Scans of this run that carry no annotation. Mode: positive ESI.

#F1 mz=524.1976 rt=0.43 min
> 10 % at m/z 136.075 165.054 182.081.
≤ 10 % at m/z 119.049 123.044 130.044 132.097 137.077 147.043 150.056 166.058 183.081 184.077 185.086.

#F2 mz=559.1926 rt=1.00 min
> 10 % at m/z 188.070 189.072 205.097.
≤ 10 % at m/z 144.080 146.058 147.065 159.092 188.036 190.080 206.096 272.095 289.115 317.111 318.103 335.124 336.110 358.140 365.105 447.130.

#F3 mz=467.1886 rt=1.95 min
> 10 % at m/z 467.188.
≤ 10 % at m/z 203.054.

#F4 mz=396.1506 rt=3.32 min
> 10 % at m/z 152.057 393.210 394.212.
≤ 10 % at m/z 73.030 85.030 115.038 127.035 145.048 153.057 205.090.

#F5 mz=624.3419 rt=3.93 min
> 10 % at m/z 540.006 622.029.
≤ 10 % at m/z 393.969 413.976 415.972 455.990 475.994 477.989 541.010 558.015.

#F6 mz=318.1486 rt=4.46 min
> 10 % at m/z 232.111 233.114 318.148.
≤ 10 % at m/z 87.045 234.117.

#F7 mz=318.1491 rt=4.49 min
> 10 % at m/z 232.112 233.114 318.149.
≤ 10 % at m/z 69.071 87.046 105.091 161.150 234.118.

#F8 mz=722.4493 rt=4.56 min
> 10 % at m/z 722.448.
≤ 10 % at m/z 720.368 720.433.

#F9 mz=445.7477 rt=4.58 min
> 10 % at m/z 398.343 399.343 445.750.
≤ 10 % at m/z 85.030 400.347.

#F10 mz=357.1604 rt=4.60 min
> 10 % at m/z 271.122 272.125 357.160.
≤ 10 % at m/z 87.046 269.096.

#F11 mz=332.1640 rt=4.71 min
> 10 % at m/z 246.127 247.130 332.165.
≤ 10 % at m/z 87.045 91.055 149.057 248.135.

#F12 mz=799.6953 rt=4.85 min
> 10 % at m/z 70.066 86.097 136.077 183.148 185.164 199.109 211.142 213.159 214.164 227.103 326.167 326.244 399.262 718.137 718.388 718.640 718.898 746.905.
≤ 10 % at m/z 129.101 184.152 186.168 200.110 208.105 228.104 235.142 325.187 327.173 340.164 340.191 489.237 664.110 693.137 746.666 747.150 781.744.

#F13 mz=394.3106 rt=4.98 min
> 10 % at m/z 379.286 394.311.
≤ 10 % at m/z 98.097 380.291 392.303.

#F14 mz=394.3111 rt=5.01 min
> 10 % at m/z 379.287 394.311.

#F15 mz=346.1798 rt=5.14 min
> 10 % at m/z 232.111 233.115 346.181.
≤ 10 % at m/z 117.070 233.192 260.146.

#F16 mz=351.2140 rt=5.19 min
> 10 % at m/z 247.084 351.213.
≤ 10 % at m/z 105.073 107.082 109.102 229.077 269.106 278.221 333.175 349.172.

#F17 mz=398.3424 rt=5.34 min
> 10 % at m/z 396.326 398.342.
≤ 10 % at m/z 98.098 154.120.

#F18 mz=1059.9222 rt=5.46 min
> 10 % at m/z 270.183 727.432 1059.923.
≤ 10 % at m/z 70.069 171.112 185.162 213.159 227.101 271.184 325.186 326.171 327.175 353.227 375.208 383.259 384.269 494.328 988.853 989.210 989.550 1022.887.

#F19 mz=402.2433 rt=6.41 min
> 10 % at m/z 254.191 255.196 402.244.
≤ 10 % at m/z 103.052 107.052 131.050.

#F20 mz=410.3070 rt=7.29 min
> 10 % at m/z 324.270 325.274 410.306.
≤ 10 % at m/z 87.045.

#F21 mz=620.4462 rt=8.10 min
> 10 % at m/z 477.990 540.008 558.019 620.445.
≤ 10 % at m/z 331.952 351.964 393.971 413.975 415.969 455.985 475.996 541.011.

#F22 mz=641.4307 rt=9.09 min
> 10 % at m/z 641.428.
≤ 10 % at m/z 389.245 447.290 563.373.

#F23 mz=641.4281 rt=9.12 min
> 10 % at m/z 641.431.
≤ 10 % at m/z 505.342.

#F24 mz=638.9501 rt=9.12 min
> 10 % at m/z 389.248 635.414.

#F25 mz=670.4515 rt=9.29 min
> 10 % at m/z 670.452.
≤ 10 % at m/z 175.131 389.252 622.028 667.403.

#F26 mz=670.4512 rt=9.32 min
> 10 % at m/z 670.451.
≤ 10 % at m/z 117.088 331.205 447.292 621.409 622.019 623.013.

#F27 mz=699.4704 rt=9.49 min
> 10 % at m/z 184.071 699.471.
≤ 10 % at m/z 117.090 175.130 185.075.

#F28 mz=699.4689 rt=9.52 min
> 10 % at m/z 184.070 699.466.
≤ 10 % at m/z 125.000 175.128 185.073 186.126 447.291 505.335 563.372.

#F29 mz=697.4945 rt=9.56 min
> 10 % at m/z 184.070 389.246 694.447.

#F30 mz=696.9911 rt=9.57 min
> 10 % at m/z 157.099 175.134 184.070 389.245 447.285 693.454 693.781 694.115.

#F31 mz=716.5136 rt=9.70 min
> 10 % at m/z 575.496 576.500 577.505 714.471.
≤ 10 % at m/z 95.084 108.082 109.099 117.089 123.113 133.093 135.115 137.129 157.119 161.130 175.135 184.071 233.169 239.235 263.232 306.278 313.196 313.274 314.275 337.267 389.246 390.255 429.277 447.284 448.292 505.324 563.372 575.384 621.405 622.406 679.451 714.978.

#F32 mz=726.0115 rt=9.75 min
> 10 % at m/z 117.089 157.098 175.131 184.072 203.178 337.098 361.268 362.268 364.255 447.284 505.335 621.407 723.697.
≤ 10 % at m/z 115.071 140.064 177.114 266.285 279.266 389.245 564.388 666.469 679.446 723.963.

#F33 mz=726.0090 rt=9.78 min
> 10 % at m/z 184.069 266.280 279.263 330.280 361.266 362.272 364.257 447.290 505.335 563.369 666.489 723.702 723.954 724.202 724.468.
≤ 10 % at m/z 117.090 133.088 584.498.

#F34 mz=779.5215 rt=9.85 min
> 10 % at m/z 184.070 776.500 779.522.
≤ 10 % at m/z 124.995 157.117 185.076 387.279 505.320 595.460 607.389 776.164 776.831 777.159.

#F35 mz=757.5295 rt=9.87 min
> 10 % at m/z 184.070.
≤ 10 % at m/z 86.095 99.079 115.072 117.088 124.997 137.104 157.103 175.130 177.114 185.072 186.074 186.122 233.172 613.509 755.442.

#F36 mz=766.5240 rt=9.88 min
> 10 % at m/z 184.072 625.510 626.513 627.525.
≤ 10 % at m/z 101.092 117.089 164.005 175.131 239.233 313.261 356.285 387.284 388.290 389.244 447.290 491.316 505.314 607.392 621.411 623.495 633.501 665.436 721.465 764.508 766.516.

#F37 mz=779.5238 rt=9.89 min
> 10 % at m/z 184.069 776.164 776.498 776.832 777.167 779.521.
≤ 10 % at m/z 117.091 157.120 185.071 387.285 389.244 491.308 563.371 573.482 777.494.

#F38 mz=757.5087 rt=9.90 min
> 10 % at m/z 184.071 757.507.
≤ 10 % at m/z 86.094 89.061 99.080 108.086 117.089 125.001 133.084 157.117 175.132 185.073 186.125 215.147 233.169 313.195 331.205 389.241 403.237 447.287 448.294 505.320 563.361 564.377 613.516 614.516 621.380 621.412 679.441 737.490.

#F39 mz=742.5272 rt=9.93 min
> 10 % at m/z 184.072 447.281 601.508 602.515 603.517.
≤ 10 % at m/z 81.070 89.057 95.082 99.080 115.071 117.089 137.106 156.091 157.103 175.131 177.107 186.122 205.065 233.167 247.236 263.238 265.246 306.276 313.196 313.270 331.203 339.284 389.241 440.246 505.325 563.369 564.367 599.499 621.413.

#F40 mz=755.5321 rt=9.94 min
> 10 % at m/z 184.071.
≤ 10 % at m/z 99.081 117.091 133.088 175.130 185.077 186.077 186.120 210.110 233.171 273.177 331.206 389.242 390.246 447.286 448.285 505.329 506.331 563.365 564.370 613.504 621.406 679.455 737.479.

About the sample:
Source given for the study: food metagenome
Mass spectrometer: maXis
Method: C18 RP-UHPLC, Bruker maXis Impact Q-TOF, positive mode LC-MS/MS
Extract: ethanol
Material: food and beverage
Title: Global Foodomics dataset 3500
MassIVE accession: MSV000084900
